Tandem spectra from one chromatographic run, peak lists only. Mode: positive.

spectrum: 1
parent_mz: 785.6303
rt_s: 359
mz: [195.148, 215.190, 243.223, 321.274, 337.269, 338.273, 339.285, 340.289, 355.281, 356.284, 357.297, 358.300, 359.303, 373.292, 374.295, 375.308]
height: [3, 2, 2, 2, 5, 2, 8, 2, 16, 6, 100, 27, 3, 9, 3, 3]

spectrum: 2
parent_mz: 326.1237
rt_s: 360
mz: [95.053, 105.038, 106.041, 149.067, 150.070, 181.044, 199.056, 200.057, 207.061, 225.073, 226.075, 303.088]
height: [3, 74, 5, 100, 7, 6, 14, 4, 5, 12, 3, 5]

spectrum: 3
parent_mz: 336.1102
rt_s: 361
mz: [77.042, 95.053, 105.038, 106.042, 149.067, 150.070, 151.073, 160.999, 179.010, 180.013, 197.022, 198.026, 215.033, 216.036, 233.044, 249.055, 267.068, 285.078]
height: [5, 6, 100, 8, 83, 11, 3, 16, 31, 2, 47, 3, 69, 5, 3, 2, 8, 9]

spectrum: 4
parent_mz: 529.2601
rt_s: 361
mz: [105.038, 149.067, 214.264, 245.083, 263.092, 267.066, 285.077, 319.120, 326.181, 334.113, 335.188, 363.190, 371.100, 373.241, 389.109, 475.129, 493.140, 527.352]
height: [49, 99, 33, 15, 21, 12, 16, 20, 10, 100, 12, 11, 21, 23, 14, 28, 20, 13]

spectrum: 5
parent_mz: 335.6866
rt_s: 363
mz: [95.088, 105.038, 106.043, 149.067, 150.070, 160.997, 179.010, 197.021, 215.033, 217.084, 229.085, 231.100, 247.097, 267.067, 285.077, 319.210, 325.221, 333.218]
height: [11, 100, 14, 96, 51, 9, 19, 29, 44, 12, 11, 10, 12, 12, 19, 10, 11, 9]

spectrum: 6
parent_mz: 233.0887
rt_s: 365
mz: [105.038, 131.005, 149.020, 153.027, 171.040, 189.051, 193.047, 197.023, 199.074, 201.050, 207.063, 209.060, 211.074, 215.034, 217.085, 227.068, 229.078, 231.061]
height: [18, 21, 29, 20, 59, 60, 19, 22, 23, 33, 23, 28, 18, 18, 20, 100, 19, 19]

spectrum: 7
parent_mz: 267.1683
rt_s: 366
mz: [105.036, 116.997, 119.092, 123.086, 131.092, 159.125, 160.999, 163.054, 179.008, 189.051, 197.024, 198.022, 199.073, 215.032, 249.156, 265.152, 267.169]
height: [6, 4, 5, 4, 4, 5, 6, 5, 9, 10, 6, 4, 6, 14, 22, 10, 100]

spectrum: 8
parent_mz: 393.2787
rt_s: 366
mz: [105.037, 125.104, 133.068, 133.107, 149.067, 245.082, 261.115, 263.090, 285.200, 309.190, 351.208, 355.226, 369.221, 371.231, 373.243, 391.235, 391.264, 393.278]
height: [4, 4, 4, 6, 5, 5, 5, 8, 4, 9, 5, 5, 4, 5, 9, 8, 19, 100]

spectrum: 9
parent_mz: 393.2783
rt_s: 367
mz: [105.038, 133.109, 163.121, 173.142, 215.033, 229.082, 245.085, 247.096, 261.111, 263.093, 309.187, 335.203, 353.212, 355.234, 373.244, 391.223, 391.260, 393.278]
height: [3, 5, 3, 3, 3, 4, 5, 9, 6, 4, 4, 3, 3, 5, 6, 6, 10, 100]

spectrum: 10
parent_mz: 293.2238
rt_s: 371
mz: [79.059, 93.075, 95.055, 105.075, 107.088, 109.104, 121.071, 121.105, 123.086, 135.086, 145.107, 149.103, 151.118, 163.117, 165.135, 215.033, 223.141, 293.226]
height: [11, 10, 41, 17, 10, 10, 10, 10, 9, 11, 20, 17, 100, 17, 12, 12, 8, 53]

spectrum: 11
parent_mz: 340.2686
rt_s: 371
mz: [95.089, 105.038, 105.074, 107.092, 119.092, 163.081, 197.019, 209.064, 215.038, 257.081, 261.110, 265.144, 313.178, 337.251, 338.123, 338.221, 338.255, 340.270]
height: [12, 67, 11, 11, 13, 44, 11, 9, 13, 8, 9, 8, 14, 9, 100, 11, 28, 60]

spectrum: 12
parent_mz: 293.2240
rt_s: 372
mz: [95.053, 95.090, 105.073, 107.091, 121.068, 121.105, 145.109, 149.102, 151.119, 152.122, 161.104, 163.119, 165.136, 215.032, 223.140, 247.097, 291.205, 293.225]
height: [50, 10, 8, 9, 9, 7, 9, 12, 100, 9, 7, 15, 8, 7, 8, 6, 8, 31]

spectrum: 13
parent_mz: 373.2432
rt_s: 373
mz: [93.075, 105.037, 109.104, 125.101, 135.123, 149.066, 215.072, 229.085, 233.077, 311.201, 329.217, 355.232, 370.299, 371.199, 371.251, 371.293, 373.244]
height: [12, 12, 8, 6, 6, 76, 11, 10, 8, 6, 9, 23, 7, 26, 11, 100, 28]

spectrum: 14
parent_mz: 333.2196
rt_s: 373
mz: [105.038, 109.107, 135.121, 149.066, 150.070, 151.117, 197.023, 203.069, 215.075, 229.083, 231.064, 231.101, 233.079, 245.082, 247.095, 248.102, 331.190, 333.216]
height: [31, 6, 4, 100, 18, 5, 6, 4, 5, 9, 5, 4, 8, 5, 13, 4, 7, 21]

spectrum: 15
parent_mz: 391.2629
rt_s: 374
mz: [107.090, 135.121, 145.107, 147.123, 149.067, 215.069, 229.085, 233.081, 245.083, 247.094, 263.093, 301.108, 349.187, 351.203, 367.190, 369.211, 389.245, 391.263]
height: [3, 3, 2, 3, 3, 6, 3, 7, 7, 7, 4, 3, 5, 3, 4, 3, 12, 100]

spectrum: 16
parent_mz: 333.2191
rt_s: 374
mz: [81.072, 93.073, 95.091, 105.038, 107.090, 109.106, 133.106, 149.066, 150.068, 197.022, 215.033, 215.069, 229.086, 231.100, 233.081, 247.094, 331.210, 333.217]
height: [4, 6, 5, 43, 6, 6, 5, 100, 13, 6, 9, 7, 8, 5, 7, 16, 7, 25]

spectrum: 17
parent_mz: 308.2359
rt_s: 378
mz: [80.053, 95.089, 99.084, 107.089, 117.075, 122.065, 125.100, 135.123, 138.133, 164.115, 165.118, 178.131, 192.147, 193.151, 227.069, 262.230, 288.208, 290.223]
height: [4, 5, 5, 3, 5, 6, 6, 3, 7, 84, 8, 11, 100, 6, 4, 9, 10, 15]

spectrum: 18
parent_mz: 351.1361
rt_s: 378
mz: [79.058, 93.075, 105.074, 107.090, 123.084, 151.121, 165.101, 237.120, 245.079, 247.095, 277.144, 277.228, 311.202, 329.216, 333.221, 349.211, 349.246, 351.136]
height: [6, 5, 5, 7, 4, 5, 7, 5, 6, 4, 9, 7, 12, 11, 6, 15, 10, 100]

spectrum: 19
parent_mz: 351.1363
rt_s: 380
mz: [79.055, 81.074, 105.074, 121.106, 133.109, 165.097, 231.104, 245.081, 247.095, 277.145, 277.228, 278.155, 293.202, 311.203, 329.214, 349.213, 349.250, 351.137]
height: [4, 5, 4, 3, 4, 7, 4, 6, 4, 6, 4, 4, 5, 9, 14, 11, 10, 100]

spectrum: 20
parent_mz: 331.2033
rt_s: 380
mz: [95.091, 105.039, 105.074, 107.090, 119.056, 149.067, 149.099, 150.071, 163.081, 164.087, 191.072, 199.109, 217.083, 229.093, 247.100, 311.204, 329.211, 331.203]
height: [3, 24, 3, 4, 24, 100, 3, 11, 24, 4, 4, 4, 4, 4, 5, 10, 12, 37]

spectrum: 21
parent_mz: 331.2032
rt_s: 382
mz: [81.073, 95.089, 105.038, 106.042, 119.055, 129.116, 149.067, 150.070, 163.082, 191.071, 215.031, 229.087, 245.083, 247.098, 263.090, 311.207, 329.211, 331.203]
height: [6, 5, 30, 5, 13, 5, 100, 14, 6, 5, 6, 8, 7, 6, 6, 17, 7, 85]

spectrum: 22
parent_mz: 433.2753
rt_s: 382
mz: [311.201, 317.188, 329.214, 331.243, 347.174, 355.243, 365.179, 369.159, 373.250, 387.167, 405.180, 406.185, 407.175, 423.192, 424.192, 431.259, 431.302, 433.276]
height: [4, 5, 7, 8, 3, 6, 12, 4, 3, 13, 38, 7, 4, 20, 6, 14, 14, 100]

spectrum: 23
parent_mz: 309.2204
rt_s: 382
mz: [81.037, 81.073, 93.073, 95.090, 109.032, 123.049, 124.053, 151.083, 151.120, 165.099, 166.103, 179.115, 193.131, 194.136, 245.202, 263.213, 291.210, 307.168]
height: [4, 3, 3, 4, 3, 17, 3, 3, 5, 74, 5, 12, 100, 11, 3, 5, 6, 3]

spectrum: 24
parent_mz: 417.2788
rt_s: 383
mz: [105.037, 109.106, 133.106, 135.125, 149.065, 193.131, 227.068, 229.088, 245.081, 245.144, 315.243, 316.248, 329.216, 347.225, 357.248, 369.211, 415.322, 417.280]
height: [5, 3, 3, 4, 3, 3, 3, 2, 3, 3, 8, 4, 4, 4, 4, 4, 58, 100]

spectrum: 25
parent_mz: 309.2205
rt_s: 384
mz: [81.074, 93.073, 95.090, 105.038, 109.104, 123.050, 125.104, 135.125, 151.118, 163.086, 165.099, 166.102, 179.116, 193.132, 194.136, 245.200, 263.215, 307.202]
height: [4, 4, 7, 4, 4, 13, 4, 3, 7, 3, 100, 13, 16, 73, 6, 5, 5, 6]

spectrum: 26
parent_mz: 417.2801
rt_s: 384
mz: [109.105, 119.094, 133.108, 159.123, 209.069, 227.069, 263.089, 315.246, 316.253, 327.199, 347.225, 357.255, 358.259, 414.277, 415.202, 415.272, 415.322, 417.280]
height: [3, 5, 3, 3, 4, 3, 4, 15, 4, 4, 8, 3, 3, 6, 4, 13, 49, 100]

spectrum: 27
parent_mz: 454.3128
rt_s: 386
mz: [98.986, 107.093, 109.106, 155.020, 189.174, 239.246, 282.292, 313.287, 314.294, 351.199, 369.212, 405.182, 423.190, 424.203, 451.284, 451.318, 452.296, 454.314]
height: [4, 5, 6, 5, 6, 5, 20, 100, 20, 7, 11, 15, 5, 4, 7, 7, 5, 4]

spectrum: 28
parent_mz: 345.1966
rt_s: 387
mz: [95.090, 105.038, 106.039, 131.092, 141.031, 163.083, 164.091, 233.071, 235.044, 245.080, 289.130, 329.211, 343.241, 345.197]
height: [6, 100, 6, 5, 6, 67, 6, 10, 6, 6, 19, 6, 87, 58]

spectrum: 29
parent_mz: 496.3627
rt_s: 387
mz: [86.100, 104.111, 125.006, 184.082, 185.085, 258.120, 313.288, 478.351, 493.334, 496.362]
height: [4, 18, 5, 100, 6, 3, 5, 4, 2, 19]

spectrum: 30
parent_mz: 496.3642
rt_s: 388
mz: [86.100, 104.111, 125.006, 184.082, 185.085, 258.121, 313.291, 478.354, 496.363]
height: [4, 24, 8, 100, 7, 2, 5, 3, 19]

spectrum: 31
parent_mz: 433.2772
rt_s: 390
mz: [105.038, 121.105, 163.082, 165.104, 331.239, 335.211, 353.219, 355.239, 365.160, 373.254, 387.170, 405.184, 406.191, 423.197, 430.285, 431.259, 431.299, 433.278]
height: [6, 7, 14, 6, 22, 10, 7, 6, 7, 10, 12, 21, 9, 12, 7, 16, 26, 100]

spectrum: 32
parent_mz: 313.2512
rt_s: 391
mz: [95.090, 97.070, 105.038, 106.044, 107.091, 111.050, 121.107, 125.067, 149.067, 150.069, 197.022, 215.035, 217.088, 245.079, 311.208, 313.250]
height: [3, 3, 39, 4, 2, 3, 2, 8, 100, 5, 6, 5, 3, 3, 4, 10]

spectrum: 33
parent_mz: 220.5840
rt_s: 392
mz: [77.043, 95.054, 105.040, 105.074, 106.041, 117.005, 128.991, 160.997, 171.038, 173.063, 179.010, 180.014, 197.022, 199.072, 203.067, 215.033, 216.036, 217.087]
height: [14, 9, 94, 6, 8, 10, 9, 19, 6, 5, 50, 6, 73, 8, 7, 100, 15, 9]

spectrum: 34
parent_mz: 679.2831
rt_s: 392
mz: [335.206, 337.121, 338.125, 339.128, 365.154, 366.157]
height: [2, 100, 22, 3, 60, 15]

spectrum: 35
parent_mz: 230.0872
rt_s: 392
mz: [56.969, 77.042, 95.053, 105.039, 117.005, 160.998, 179.010, 184.012, 197.022, 198.027, 215.033, 216.037, 217.085]
height: [3, 7, 4, 72, 3, 18, 43, 3, 75, 3, 100, 4, 2]

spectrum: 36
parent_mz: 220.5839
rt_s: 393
mz: [77.041, 95.052, 98.990, 105.039, 106.043, 117.005, 137.034, 150.991, 160.998, 179.010, 180.020, 184.013, 197.022, 198.023, 203.070, 215.034, 216.036, 217.088]
height: [10, 13, 4, 85, 8, 6, 4, 5, 17, 48, 4, 5, 61, 7, 8, 100, 10, 9]

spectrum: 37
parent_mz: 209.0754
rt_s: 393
mz: [77.043, 95.054, 105.039, 117.005, 149.068, 161.000, 179.009, 181.060, 197.022]
height: [7, 20, 100, 8, 18, 12, 30, 10, 36]

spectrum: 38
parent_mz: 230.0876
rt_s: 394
mz: [77.043, 95.053, 105.039, 106.044, 117.005, 160.999, 179.010, 197.022, 198.026, 215.033, 216.034]
height: [6, 9, 71, 3, 3, 20, 44, 74, 3, 100, 5]

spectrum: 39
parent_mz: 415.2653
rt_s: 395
mz: [95.090, 109.106, 131.092, 133.108, 197.022, 245.082, 263.091, 313.231, 314.230, 327.193, 329.217, 337.229, 345.210, 355.242, 359.273, 372.183, 413.304, 415.265]
height: [5, 5, 4, 3, 4, 4, 4, 39, 14, 4, 4, 7, 12, 7, 4, 7, 13, 100]

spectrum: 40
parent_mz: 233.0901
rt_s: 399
mz: [77.041, 95.054, 105.039, 106.042, 117.007, 160.999, 162.004, 166.001, 179.010, 180.014, 184.011, 196.981, 197.022, 198.025, 215.034, 216.037, 217.087, 231.094]
height: [7, 7, 69, 11, 7, 20, 3, 3, 42, 6, 3, 3, 75, 11, 100, 12, 3, 3]

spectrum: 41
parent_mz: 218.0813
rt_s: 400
mz: [56.967, 77.041, 95.054, 105.039, 117.006, 150.992, 161.000, 179.010, 197.023, 203.070, 215.033, 216.037]
height: [7, 11, 15, 69, 6, 11, 17, 39, 61, 8, 100, 4]

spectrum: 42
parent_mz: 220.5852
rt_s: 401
mz: [77.043, 95.054, 105.040, 106.043, 117.007, 147.992, 150.994, 161.000, 179.011, 197.023, 198.026, 199.062, 201.016, 202.028, 215.034, 216.039, 217.086]
height: [9, 16, 72, 5, 4, 4, 4, 15, 40, 72, 5, 2, 2, 2, 100, 5, 3]

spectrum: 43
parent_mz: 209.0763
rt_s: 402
mz: [56.970, 77.043, 95.055, 97.972, 105.039, 117.006, 137.035, 149.069, 155.050, 161.001, 171.043, 179.013, 185.059, 189.053, 197.023, 199.073, 203.072, 207.065]
height: [7, 9, 13, 4, 100, 5, 7, 14, 5, 18, 5, 40, 4, 7, 69, 5, 18, 4]

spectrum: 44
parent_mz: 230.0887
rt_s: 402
mz: [77.042, 95.054, 105.039, 106.041, 117.007, 161.000, 166.003, 179.012, 197.023, 198.026, 211.041, 215.035, 216.037]
height: [7, 11, 78, 4, 4, 23, 2, 43, 76, 3, 2, 100, 3]

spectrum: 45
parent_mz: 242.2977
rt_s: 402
mz: [56.969, 77.042, 95.053, 105.039, 106.043, 117.006, 133.024, 150.992, 161.001, 179.011, 180.015, 197.023, 198.025, 215.035, 216.039, 233.042, 239.049, 242.298]
height: [3, 5, 10, 91, 12, 5, 4, 5, 18, 47, 5, 71, 8, 100, 8, 4, 6, 12]

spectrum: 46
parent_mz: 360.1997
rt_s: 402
mz: [105.039, 106.042, 160.999, 163.084, 164.088, 179.012, 197.023, 215.034]
height: [96, 6, 2, 100, 9, 4, 9, 11]

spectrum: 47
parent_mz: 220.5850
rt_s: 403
mz: [77.042, 95.054, 105.039, 106.043, 117.006, 150.995, 161.000, 163.085, 166.002, 179.012, 180.014, 184.014, 197.023, 198.027, 199.057, 215.035, 216.039, 219.027]
height: [13, 12, 83, 5, 5, 4, 29, 3, 2, 44, 4, 2, 80, 5, 4, 100, 5, 2]

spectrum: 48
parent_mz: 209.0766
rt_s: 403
mz: [77.044, 95.054, 105.040, 106.047, 117.008, 147.004, 149.067, 153.026, 155.050, 161.000, 171.042, 179.012, 189.054, 197.023, 199.073, 201.056, 203.071, 207.066]
height: [13, 14, 100, 7, 13, 5, 12, 7, 5, 34, 7, 37, 6, 83, 6, 5, 10, 7]

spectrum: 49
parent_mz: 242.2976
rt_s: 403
mz: [71.091, 77.043, 95.054, 98.991, 105.039, 106.042, 117.003, 150.992, 161.000, 163.086, 179.011, 196.994, 197.023, 198.026, 215.035, 216.038, 233.046, 242.299]
height: [6, 6, 10, 7, 81, 9, 4, 4, 24, 9, 46, 6, 82, 7, 100, 10, 9, 18]

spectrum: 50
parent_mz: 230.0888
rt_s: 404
mz: [77.042, 95.054, 105.039, 117.006, 161.000, 163.084, 179.012, 197.023, 198.027, 202.029, 215.034, 216.038]
height: [6, 9, 80, 3, 19, 3, 40, 69, 3, 2, 100, 4]

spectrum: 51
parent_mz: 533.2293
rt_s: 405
mz: [105.039, 106.042, 163.084, 164.088, 197.022, 215.034, 301.126, 319.065, 362.148, 363.151, 381.121, 399.133, 400.136, 503.165, 504.169, 521.176, 522.179, 531.384]
height: [91, 9, 100, 11, 9, 15, 27, 7, 65, 9, 15, 51, 13, 75, 27, 31, 9, 6]

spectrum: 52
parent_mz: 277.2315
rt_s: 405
mz: [79.058, 81.075, 91.057, 93.076, 95.089, 105.044, 107.090, 117.007, 121.106, 151.118, 160.999, 179.011, 197.024, 215.034, 231.102, 233.043, 273.151, 277.231]
height: [10, 10, 11, 18, 14, 10, 12, 7, 7, 7, 24, 42, 53, 100, 8, 8, 10, 8]

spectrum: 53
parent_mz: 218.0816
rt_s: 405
mz: [77.043, 95.054, 105.040, 117.007, 150.994, 161.001, 169.001, 171.043, 179.011, 180.014, 189.054, 197.023, 215.035, 216.040]
height: [8, 18, 88, 10, 11, 19, 6, 4, 39, 5, 5, 66, 100, 7]

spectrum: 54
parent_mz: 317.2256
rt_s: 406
mz: [77.042, 105.038, 106.043, 149.068, 150.071, 197.022, 215.036, 317.226]
height: [2, 31, 4, 100, 7, 2, 2, 4]

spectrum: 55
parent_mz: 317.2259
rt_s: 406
mz: [105.039, 106.042, 149.068, 150.072, 197.021, 215.034, 271.136, 317.225]
height: [40, 4, 100, 11, 4, 3, 2, 8]

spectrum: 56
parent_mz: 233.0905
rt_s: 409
mz: [77.042, 95.054, 105.039, 106.043, 161.000, 163.083, 171.041, 179.011, 189.052, 197.023, 198.027, 199.076, 203.070, 215.035, 216.037, 217.086, 227.106, 231.104]
height: [8, 13, 83, 10, 30, 7, 6, 45, 7, 78, 5, 7, 7, 100, 10, 8, 5, 20]

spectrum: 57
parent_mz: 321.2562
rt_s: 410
mz: [110.982, 147.005, 147.124, 208.070, 255.143, 273.151, 281.158, 299.169, 304.240, 319.209, 321.253]
height: [18, 21, 16, 15, 32, 62, 26, 23, 21, 100, 34]

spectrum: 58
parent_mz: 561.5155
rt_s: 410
mz: [89.064, 95.090, 133.092, 144.084, 177.122, 247.219, 291.247, 293.261, 307.278, 405.393, 407.225, 419.410, 451.251, 463.399, 495.281, 543.506, 559.408, 561.516]
height: [14, 9, 18, 8, 12, 12, 7, 8, 11, 10, 12, 9, 14, 8, 9, 16, 33, 100]

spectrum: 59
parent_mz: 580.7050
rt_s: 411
mz: [89.063, 121.070, 133.093, 144.085, 166.100, 177.122, 247.218, 363.198, 407.224, 451.253, 495.282, 577.366, 577.403, 578.394, 578.697, 578.896, 579.032, 580.703]
height: [7, 4, 11, 7, 3, 8, 11, 3, 9, 9, 7, 5, 4, 16, 33, 11, 30, 100]

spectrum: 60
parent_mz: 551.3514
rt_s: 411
mz: [89.064, 121.071, 133.093, 144.085, 166.099, 177.121, 221.151, 247.219, 291.244, 363.196, 407.225, 451.254, 495.282, 548.359, 548.385, 549.347, 549.679, 551.351]
height: [9, 5, 13, 5, 4, 8, 4, 8, 3, 3, 10, 9, 7, 6, 6, 48, 36, 100]

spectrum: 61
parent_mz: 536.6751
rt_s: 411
mz: [89.064, 121.071, 133.093, 144.086, 177.121, 247.219, 277.111, 337.221, 363.195, 407.224, 451.253, 495.283, 533.375, 534.366, 534.670, 534.868, 535.004, 536.676]
height: [11, 6, 18, 6, 9, 8, 6, 9, 4, 11, 12, 8, 7, 46, 62, 29, 59, 100]

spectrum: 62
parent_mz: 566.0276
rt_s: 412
mz: [89.064, 121.071, 133.093, 144.085, 177.121, 247.219, 291.247, 407.225, 451.254, 495.283, 562.431, 562.520, 563.386, 563.430, 563.523, 564.020, 564.357, 566.027]
height: [7, 4, 12, 6, 7, 9, 4, 8, 10, 7, 10, 5, 10, 18, 8, 37, 35, 100]

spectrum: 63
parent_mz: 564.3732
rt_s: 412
mz: [89.064, 95.090, 133.092, 177.121, 247.220, 291.248, 307.278, 321.298, 407.223, 419.410, 449.383, 451.253, 543.505, 561.426, 561.517, 562.429, 562.520]
height: [2, 3, 4, 2, 3, 2, 3, 2, 3, 3, 2, 3, 3, 100, 26, 36, 13]

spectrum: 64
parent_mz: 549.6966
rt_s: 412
mz: [89.064, 121.071, 133.093, 144.085, 165.099, 166.100, 177.121, 193.133, 247.220, 291.247, 337.121, 337.222, 363.198, 407.225, 451.253, 495.283, 546.391, 547.393]
height: [40, 28, 64, 26, 13, 19, 32, 13, 41, 14, 21, 22, 14, 44, 42, 34, 35, 100]

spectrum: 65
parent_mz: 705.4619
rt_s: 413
mz: [89.064, 121.071, 133.094, 144.085, 166.101, 177.122, 188.113, 247.219, 291.249, 337.224, 365.156, 407.227, 451.256, 495.283, 702.451, 702.955, 703.462, 705.462]
height: [3, 1, 5, 3, 2, 3, 1, 4, 3, 3, 4, 2, 3, 2, 5, 4, 2, 100]

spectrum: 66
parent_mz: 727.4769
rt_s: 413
mz: [89.064, 121.070, 133.093, 144.085, 166.100, 177.122, 188.113, 210.130, 221.152, 247.219, 291.249, 407.227, 451.255, 495.284, 724.469, 724.973, 725.474, 727.476]
height: [3, 1, 6, 3, 3, 4, 2, 1, 1, 4, 3, 2, 2, 2, 4, 3, 2, 100]

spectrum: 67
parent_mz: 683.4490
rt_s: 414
mz: [89.064, 133.093, 144.085, 166.100, 177.122, 188.114, 221.151, 247.220, 291.248, 365.156, 366.159, 407.226, 451.256, 495.282, 680.437, 680.941, 681.445, 683.448]
height: [3, 6, 3, 2, 3, 1, 1, 3, 2, 2, 2, 2, 2, 2, 5, 4, 3, 100]

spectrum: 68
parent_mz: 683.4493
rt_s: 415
mz: [89.065, 133.093, 144.085, 166.100, 177.123, 188.114, 221.152, 247.220, 291.249, 365.158, 366.162, 407.227, 451.255, 495.284, 680.440, 680.941, 681.447, 683.449]
height: [3, 6, 3, 3, 3, 1, 1, 4, 2, 1, 1, 2, 2, 1, 5, 4, 2, 100]

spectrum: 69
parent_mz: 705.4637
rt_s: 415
mz: [89.064, 121.072, 133.093, 144.086, 166.101, 177.122, 188.114, 247.221, 291.249, 337.225, 365.157, 407.226, 451.255, 495.284, 702.453, 702.961, 703.461, 705.463]
height: [2, 1, 5, 4, 2, 3, 1, 4, 3, 2, 2, 2, 3, 1, 4, 3, 2, 100]

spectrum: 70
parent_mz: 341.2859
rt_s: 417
mz: [95.055, 105.039, 106.043, 119.093, 123.082, 163.085, 227.097, 233.085, 251.094, 257.158, 275.166, 276.167, 283.159, 293.181, 299.167, 309.194, 339.251, 341.285]
height: [1, 9, 1, 1, 1, 10, 1, 1, 1, 1, 2, 1, 1, 1, 1, 1, 1, 100]

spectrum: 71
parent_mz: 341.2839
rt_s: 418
mz: [79.059, 95.092, 98.984, 105.039, 147.125, 163.084, 169.130, 207.067, 227.089, 275.165, 283.162, 339.129, 339.242, 341.284]
height: [1, 1, 1, 12, 1, 10, 1, 1, 1, 1, 1, 1, 2, 100]

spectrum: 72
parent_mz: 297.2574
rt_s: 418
mz: [79.059, 81.074, 93.075, 95.090, 107.090, 109.106, 119.091, 121.107, 135.123, 137.140, 153.135, 155.150, 169.131, 170.134, 227.070, 245.083, 263.095, 279.246]
height: [8, 30, 16, 42, 8, 18, 9, 14, 15, 7, 9, 21, 100, 7, 8, 14, 7, 8]

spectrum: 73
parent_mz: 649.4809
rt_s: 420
mz: [89.064, 133.093, 319.241, 337.121, 338.126, 353.217, 369.190, 371.227, 617.402, 646.412, 646.910, 647.431, 647.911, 649.482]
height: [1, 1, 1, 15, 3, 1, 1, 1, 1, 1, 1, 2, 1, 100]

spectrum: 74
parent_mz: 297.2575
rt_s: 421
mz: [67.058, 79.058, 81.074, 93.074, 95.090, 107.091, 109.106, 113.065, 121.106, 127.119, 135.124, 153.135, 155.151, 169.131, 169.167, 183.147, 184.151, 251.249]
height: [10, 10, 43, 15, 53, 17, 28, 8, 15, 8, 21, 19, 16, 73, 31, 100, 11, 19]

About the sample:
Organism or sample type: Homo sapiens
Acquired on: impact
Sample: method: C18 reverse phase, positive ESI, Bruker Maxis Impact; extract: methanol-water (1:1); clinical group: type 1 diabetes; material: feces
Data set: SEED Grants - - Fecal
